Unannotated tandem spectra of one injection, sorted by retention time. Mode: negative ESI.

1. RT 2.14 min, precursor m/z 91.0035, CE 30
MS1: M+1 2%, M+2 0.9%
Mz: [44.998]
relInt: [100]

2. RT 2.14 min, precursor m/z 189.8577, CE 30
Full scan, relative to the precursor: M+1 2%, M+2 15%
Mz: [61.988, 102.949, 143.865, 146.939, 161.876, 189.858]
relInt: [8, 11, 100, 4, 9, 13]

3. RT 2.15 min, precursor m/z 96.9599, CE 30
Mz: [78.959, 96.960]
relInt: [5, 100]

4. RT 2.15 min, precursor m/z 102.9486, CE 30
Mz: [44.998, 57.035, 58.959, 59.014, 102.949]
relInt: [23, 30, 100, 65, 13]

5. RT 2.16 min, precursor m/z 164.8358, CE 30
Mz: [72.009, 121.065, 147.045, 148.049, 164.836]
relInt: [4, 2, 23, 2, 100]

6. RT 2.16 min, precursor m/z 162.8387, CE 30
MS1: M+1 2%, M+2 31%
Mz: [44.998, 59.014, 91.055, 119.050, 162.839]
relInt: [1, 1, 1, 1, 100]

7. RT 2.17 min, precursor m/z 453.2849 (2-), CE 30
Mz: [263.865, 407.279]
relInt: [5, 100]

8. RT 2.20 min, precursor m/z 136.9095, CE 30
Mz: [90.904, 92.920, 93.035]
relInt: [4, 100, 24]

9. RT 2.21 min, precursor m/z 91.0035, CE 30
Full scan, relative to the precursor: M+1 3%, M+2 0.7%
Mz: [44.998]
relInt: [100]

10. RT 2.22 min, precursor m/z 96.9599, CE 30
Mz: [78.959, 96.960]
relInt: [4, 100]

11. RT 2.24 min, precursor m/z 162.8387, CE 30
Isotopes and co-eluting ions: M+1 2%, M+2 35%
Mz: [44.998, 59.014, 73.029, 85.029, 91.055, 119.050, 162.839]
relInt: [1, 1, 1, 1, 1, 1, 100]

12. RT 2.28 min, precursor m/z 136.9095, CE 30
Mz: [92.920, 93.034, 136.910]
relInt: [100, 27, 4]

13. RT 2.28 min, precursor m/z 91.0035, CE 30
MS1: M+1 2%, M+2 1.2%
Mz: [44.998]
relInt: [100]

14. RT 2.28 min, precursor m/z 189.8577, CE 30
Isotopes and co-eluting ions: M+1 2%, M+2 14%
Mz: [61.988, 102.949, 143.865, 146.938, 161.876, 189.858]
relInt: [10, 12, 100, 4, 8, 13]

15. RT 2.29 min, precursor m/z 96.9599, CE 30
Mz: [78.959, 96.960]
relInt: [5, 100]

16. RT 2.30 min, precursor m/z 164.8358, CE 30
Mz: [61.988, 72.993, 101.940, 121.029, 147.045, 164.836]
relInt: [2, 2, 2, 2, 14, 100]

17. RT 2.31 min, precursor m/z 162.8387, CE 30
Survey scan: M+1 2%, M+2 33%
Mz: [44.998, 59.014, 70.935, 73.030, 76.891, 91.055, 122.950, 162.839]
relInt: [1, 1, 1, 1, 1, 1, 1, 100]

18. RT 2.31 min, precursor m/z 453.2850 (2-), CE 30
Mz: [217.862, 263.866, 407.279]
relInt: [6, 5, 100]

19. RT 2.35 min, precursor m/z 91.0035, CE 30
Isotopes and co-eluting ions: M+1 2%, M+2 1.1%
Mz: [44.998]
relInt: [100]

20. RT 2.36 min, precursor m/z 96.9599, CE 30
Mz: [78.959, 96.960]
relInt: [6, 100]

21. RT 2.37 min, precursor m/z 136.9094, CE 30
Mz: [92.920, 93.034, 136.910]
relInt: [100, 26, 5]

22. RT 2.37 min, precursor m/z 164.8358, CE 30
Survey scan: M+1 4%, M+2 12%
Mz: [44.998, 79.957, 96.960, 120.914, 147.045, 152.133, 164.836]
relInt: [2, 2, 2, 3, 13, 2, 100]

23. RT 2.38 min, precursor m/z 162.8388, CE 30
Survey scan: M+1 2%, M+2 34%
Mz: [44.998, 59.014, 73.029, 91.055, 119.050, 162.839]
relInt: [1, 1, 1, 1, 1, 100]

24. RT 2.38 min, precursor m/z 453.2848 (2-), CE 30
Mz: [217.862, 263.865, 407.278]
relInt: [7, 6, 100]

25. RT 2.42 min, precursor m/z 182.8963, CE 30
Mz: [41.790, 46.578, 63.865, 69.637, 74.260, 94.917, 138.907]
relInt: [10, 9, 10, 10, 10, 100, 95]

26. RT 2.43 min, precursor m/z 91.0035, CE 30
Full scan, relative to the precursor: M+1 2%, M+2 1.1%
Mz: [44.998]
relInt: [100]

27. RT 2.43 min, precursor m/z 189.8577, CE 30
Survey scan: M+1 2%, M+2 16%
Mz: [61.988, 102.949, 143.865, 146.939, 161.876, 189.858]
relInt: [9, 12, 100, 4, 8, 12]

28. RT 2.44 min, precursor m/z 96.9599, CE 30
Mz: [78.959, 96.960]
relInt: [6, 100]

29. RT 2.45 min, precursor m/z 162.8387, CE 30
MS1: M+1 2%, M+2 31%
Mz: [44.998, 59.014, 73.029, 91.055, 119.050, 162.839]
relInt: [1, 1, 1, 1, 1, 100]

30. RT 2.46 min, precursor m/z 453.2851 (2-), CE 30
Mz: [217.861, 263.865, 407.280]
relInt: [7, 7, 100]

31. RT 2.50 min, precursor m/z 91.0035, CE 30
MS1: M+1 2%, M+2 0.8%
Mz: [44.998]
relInt: [100]

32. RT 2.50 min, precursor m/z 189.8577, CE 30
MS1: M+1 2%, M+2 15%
Mz: [61.988, 102.949, 143.865, 146.938, 161.876, 189.857]
relInt: [9, 13, 100, 4, 9, 12]

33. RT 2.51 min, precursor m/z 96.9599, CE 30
Mz: [41.906, 78.959, 96.960]
relInt: [1, 7, 100]

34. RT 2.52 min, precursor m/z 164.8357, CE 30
Mz: [72.009, 78.041, 119.050, 133.902, 147.045, 164.836]
relInt: [2, 2, 2, 2, 10, 100]

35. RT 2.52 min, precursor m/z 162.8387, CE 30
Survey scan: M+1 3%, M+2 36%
Mz: [44.998, 59.014, 74.033, 83.980, 91.055, 119.050, 162.839]
relInt: [1, 1, 1, 1, 1, 1, 100]

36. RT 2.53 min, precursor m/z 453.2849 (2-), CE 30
Mz: [217.861, 263.866, 407.279]
relInt: [7, 4, 100]

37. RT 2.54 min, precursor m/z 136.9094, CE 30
Mz: [90.905, 92.920, 93.034, 136.908]
relInt: [5, 100, 35, 6]

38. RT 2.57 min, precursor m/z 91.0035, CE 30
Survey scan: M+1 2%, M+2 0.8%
Mz: [44.998]
relInt: [100]

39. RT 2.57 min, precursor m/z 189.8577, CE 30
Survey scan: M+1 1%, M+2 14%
Mz: [61.988, 102.949, 143.865, 146.939, 161.876, 189.858]
relInt: [10, 11, 100, 4, 9, 13]

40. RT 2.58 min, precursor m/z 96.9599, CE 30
Mz: [78.959, 96.960]
relInt: [7, 100]

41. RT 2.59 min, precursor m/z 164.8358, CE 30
Mz: [58.073, 147.045, 164.836]
relInt: [2, 10, 100]

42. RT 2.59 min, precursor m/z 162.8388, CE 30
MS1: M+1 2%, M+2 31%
Mz: [44.998, 53.972, 59.014, 73.029, 91.055, 95.949, 117.909, 119.050, 120.908, 162.839]
relInt: [1, 1, 1, 1, 1, 1, 1, 1, 1, 100]

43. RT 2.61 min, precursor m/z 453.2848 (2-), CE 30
Mz: [217.861, 407.279]
relInt: [5, 100]

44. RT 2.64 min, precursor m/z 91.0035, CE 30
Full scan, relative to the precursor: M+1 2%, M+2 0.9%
Mz: [44.998]
relInt: [100]

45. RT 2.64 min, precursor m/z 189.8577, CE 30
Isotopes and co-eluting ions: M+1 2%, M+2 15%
Mz: [61.988, 102.948, 143.865, 161.875, 189.858]
relInt: [10, 11, 100, 9, 14]

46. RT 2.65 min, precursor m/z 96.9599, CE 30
Mz: [78.959, 96.960]
relInt: [8, 100]

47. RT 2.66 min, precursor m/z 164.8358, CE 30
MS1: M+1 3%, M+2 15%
Mz: [136.932, 140.962, 147.044, 164.836]
relInt: [2, 2, 9, 100]

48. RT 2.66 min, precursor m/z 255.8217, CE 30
Mz: [55.258, 58.782, 63.349, 64.554, 70.927, 81.433, 158.276, 161.307, 185.536, 198.771, 219.845]
relInt: [5, 4, 4, 5, 5, 5, 6, 4, 5, 4, 100]

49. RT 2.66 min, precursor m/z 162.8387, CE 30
Mz: [59.014, 73.030, 91.055, 106.144, 119.050, 135.045, 162.839]
relInt: [1, 1, 2, 1, 1, 1, 100]

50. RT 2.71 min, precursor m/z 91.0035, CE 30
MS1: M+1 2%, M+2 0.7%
Mz: [44.998]
relInt: [100]

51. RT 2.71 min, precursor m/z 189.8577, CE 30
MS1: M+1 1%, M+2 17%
Mz: [61.988, 102.948, 143.865, 161.876, 189.858]
relInt: [9, 10, 100, 10, 15]

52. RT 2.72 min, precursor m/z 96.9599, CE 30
Mz: [78.959, 96.960]
relInt: [8, 100]

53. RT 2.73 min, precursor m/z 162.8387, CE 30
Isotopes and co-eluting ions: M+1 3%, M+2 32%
Mz: [59.014, 79.957, 91.055, 119.050, 162.839]
relInt: [1, 1, 1, 1, 100]

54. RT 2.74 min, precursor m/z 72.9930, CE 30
Mz: [44.998, 72.993]
relInt: [17, 100]

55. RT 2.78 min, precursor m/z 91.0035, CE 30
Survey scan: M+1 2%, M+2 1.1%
Mz: [44.998]
relInt: [100]

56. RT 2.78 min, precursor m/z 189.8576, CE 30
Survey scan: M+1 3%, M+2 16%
Mz: [61.988, 102.949, 143.865, 161.876, 189.858]
relInt: [8, 8, 100, 9, 13]

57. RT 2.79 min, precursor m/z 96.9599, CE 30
Mz: [78.959, 96.960]
relInt: [8, 100]

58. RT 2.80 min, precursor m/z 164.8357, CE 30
Mz: [147.045, 164.836]
relInt: [9, 100]

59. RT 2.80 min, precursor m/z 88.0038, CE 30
Mz: [43.019, 59.014, 60.993, 88.004]
relInt: [94, 17, 100, 100]

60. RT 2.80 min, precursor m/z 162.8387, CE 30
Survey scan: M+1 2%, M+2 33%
Mz: [59.014, 79.957, 91.055, 119.050, 162.839]
relInt: [1, 1, 1, 1, 100]

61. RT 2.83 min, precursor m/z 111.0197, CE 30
Mz: [41.998, 111.020]
relInt: [35, 100]

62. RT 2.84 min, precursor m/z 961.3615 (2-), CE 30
Mz: [179.056, 323.098, 503.165, 521.237, 538.262, 539.260, 582.288, 583.295, 1012.333, 1031.337, 1072.349, 1174.387, 1234.406, 1235.417]
relInt: [13, 9, 4, 4, 100, 15, 18, 8, 5, 8, 8, 9, 27, 11]

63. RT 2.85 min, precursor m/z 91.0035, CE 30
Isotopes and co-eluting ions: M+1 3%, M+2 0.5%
Mz: [44.998]
relInt: [100]

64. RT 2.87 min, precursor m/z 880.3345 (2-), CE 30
Mz: [179.056, 323.097, 521.238, 538.262, 539.264, 545.170, 582.286, 869.276, 910.300, 1012.337, 1072.356, 1073.347]
relInt: [13, 12, 7, 100, 19, 4, 15, 12, 7, 7, 23, 8]

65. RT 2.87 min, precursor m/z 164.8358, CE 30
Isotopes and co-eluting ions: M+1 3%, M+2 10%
Mz: [119.050, 134.150, 136.933, 147.045, 164.836]
relInt: [1, 1, 1, 6, 100]

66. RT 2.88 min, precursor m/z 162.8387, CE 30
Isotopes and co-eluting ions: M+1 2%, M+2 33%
Mz: [59.014, 79.957, 91.055, 119.050, 162.839]
relInt: [1, 1, 1, 1, 100]

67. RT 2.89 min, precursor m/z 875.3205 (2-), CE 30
Mz: [179.057, 323.096, 421.180, 521.233, 538.261, 539.268, 582.293, 869.286, 1072.362, 1671.651, 1672.640, 1715.671, 1716.654, 1717.671]
relInt: [7, 8, 6, 6, 100, 15, 28, 7, 18, 54, 42, 57, 45, 6]

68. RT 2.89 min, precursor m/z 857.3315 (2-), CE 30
Mz: [179.056, 305.088, 323.097, 421.172, 521.235, 538.261, 539.264, 545.171, 582.287, 869.276, 910.297, 1012.329, 1072.351, 1073.355]
relInt: [16, 6, 14, 4, 7, 100, 21, 6, 10, 12, 7, 6, 19, 6]

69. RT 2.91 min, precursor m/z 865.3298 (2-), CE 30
Mz: [161.045, 179.057, 383.118, 467.140, 485.148, 521.233, 538.262, 539.265, 582.287, 707.225, 839.267, 850.286, 910.296, 1042.351]
relInt: [12, 5, 12, 6, 8, 7, 100, 20, 13, 7, 15, 4, 13, 5]

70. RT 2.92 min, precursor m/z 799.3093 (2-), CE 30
Mz: [161.045, 179.056, 383.119, 467.139, 485.152, 521.236, 538.262, 539.267, 582.288, 707.228, 748.244, 850.276, 910.302, 911.310]
relInt: [13, 7, 4, 4, 4, 6, 100, 19, 14, 11, 8, 6, 22, 8]

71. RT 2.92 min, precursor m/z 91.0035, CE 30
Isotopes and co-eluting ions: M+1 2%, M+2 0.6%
Mz: [44.998]
relInt: [100]

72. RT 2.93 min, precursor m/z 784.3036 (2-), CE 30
Mz: [179.056, 305.087, 323.098, 421.172, 521.234, 538.262, 539.265, 545.171, 582.289, 677.212, 748.249]
relInt: [14, 5, 11, 5, 9, 100, 19, 12, 12, 11, 13]

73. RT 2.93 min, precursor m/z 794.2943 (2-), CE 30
Mz: [421.174, 521.228, 538.262, 539.265, 582.290, 583.302, 910.312, 914.569, 1467.884, 1492.561, 1509.598, 1510.586, 1553.614, 1554.608]
relInt: [5, 5, 100, 18, 26, 6, 9, 5, 5, 8, 77, 49, 48, 29]

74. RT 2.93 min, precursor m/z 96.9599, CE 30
Mz: [40.955, 78.959, 96.960]
relInt: [1, 9, 100]

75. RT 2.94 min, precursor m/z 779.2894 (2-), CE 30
Mz: [351.169, 353.258, 521.240, 538.260, 539.268, 582.289, 667.402, 677.222, 1194.231, 1479.588, 1480.563, 1523.614, 1524.067, 1524.620]
relInt: [9, 10, 18, 81, 14, 26, 9, 10, 12, 100, 60, 74, 14, 28]

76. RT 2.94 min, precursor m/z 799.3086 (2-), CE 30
Mz: [161.045, 162.020, 179.056, 521.236, 538.262, 539.265, 540.270, 582.288, 583.291, 707.224, 748.250, 910.305, 911.302, 912.316]
relInt: [18, 10, 11, 9, 100, 70, 25, 12, 8, 8, 9, 12, 22, 16]

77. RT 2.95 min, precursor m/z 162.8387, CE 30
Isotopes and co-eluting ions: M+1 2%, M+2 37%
Mz: [59.014, 79.957, 91.055, 119.050, 162.839]
relInt: [1, 1, 1, 1, 100]

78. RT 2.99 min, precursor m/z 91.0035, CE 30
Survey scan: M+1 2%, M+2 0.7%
Mz: [44.998]
relInt: [100]

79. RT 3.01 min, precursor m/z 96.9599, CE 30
Mz: [78.959, 80.943, 96.960]
relInt: [9, 1, 100]

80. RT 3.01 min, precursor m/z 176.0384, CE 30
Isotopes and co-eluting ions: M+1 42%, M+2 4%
Mz: [44.998, 46.996, 77.894, 79.957, 84.046, 95.124, 98.025, 128.035, 151.874, 176.038]
relInt: [8, 100, 6, 6, 25, 6, 64, 99, 6, 100]

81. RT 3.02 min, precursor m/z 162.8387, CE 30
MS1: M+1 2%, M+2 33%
Mz: [44.998, 59.014, 80.965, 91.055, 119.050, 162.839]
relInt: [1, 1, 1, 1, 1, 100]

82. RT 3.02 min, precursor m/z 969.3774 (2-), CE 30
Mz: [179.056, 211.036, 323.098, 454.232, 498.256, 554.293, 598.319, 599.322, 629.193, 1031.331, 1072.362, 1174.388, 1234.406, 1235.412]
relInt: [15, 6, 13, 6, 9, 25, 100, 19, 6, 14, 10, 11, 39, 14]

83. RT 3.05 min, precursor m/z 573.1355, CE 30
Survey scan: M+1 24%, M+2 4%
Mz: [160.040, 162.019, 162.056, 206.046, 350.086, 368.098, 410.107]
relInt: [5, 24, 24, 100, 12, 33, 81]

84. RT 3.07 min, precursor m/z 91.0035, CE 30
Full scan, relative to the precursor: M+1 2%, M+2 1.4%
Mz: [44.998]
relInt: [100]

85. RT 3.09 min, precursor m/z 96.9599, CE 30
Mz: [43.430, 50.562, 78.959, 96.960]
relInt: [1, 1, 10, 100]

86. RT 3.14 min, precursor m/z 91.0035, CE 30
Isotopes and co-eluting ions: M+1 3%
Mz: [44.998]
relInt: [100]

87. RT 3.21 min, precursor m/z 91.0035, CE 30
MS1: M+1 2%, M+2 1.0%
Mz: [44.998]
relInt: [100]

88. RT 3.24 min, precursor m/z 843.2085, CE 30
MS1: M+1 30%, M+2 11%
Mz: [109.029, 160.040, 162.019, 204.030]
relInt: [5, 5, 100, 16]

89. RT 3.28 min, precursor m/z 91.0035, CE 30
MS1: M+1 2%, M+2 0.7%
Mz: [44.998]
relInt: [100]

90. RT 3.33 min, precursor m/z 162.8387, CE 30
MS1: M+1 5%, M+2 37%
Mz: [59.014, 64.065, 79.957, 85.908, 91.055, 119.050, 162.839]
relInt: [2, 1, 4, 1, 2, 2, 100]

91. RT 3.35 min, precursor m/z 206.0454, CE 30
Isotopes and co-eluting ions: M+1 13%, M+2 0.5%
Mz: [161.045, 162.056, 163.059, 189.038]
relInt: [5, 20, 100, 9]

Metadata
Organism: Mus musculus
Instrument: Thermo Orbitrap Exploris 120
Preparation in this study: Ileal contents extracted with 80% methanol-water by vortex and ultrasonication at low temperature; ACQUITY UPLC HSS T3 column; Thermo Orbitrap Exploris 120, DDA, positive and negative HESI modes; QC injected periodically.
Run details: time: 8 weeks; strain: C57BL/6J; extract: 80% methanol-water; treatment: sodium fluoride (gavage); dose: 12 mg/kg; material: ileal contents
Study: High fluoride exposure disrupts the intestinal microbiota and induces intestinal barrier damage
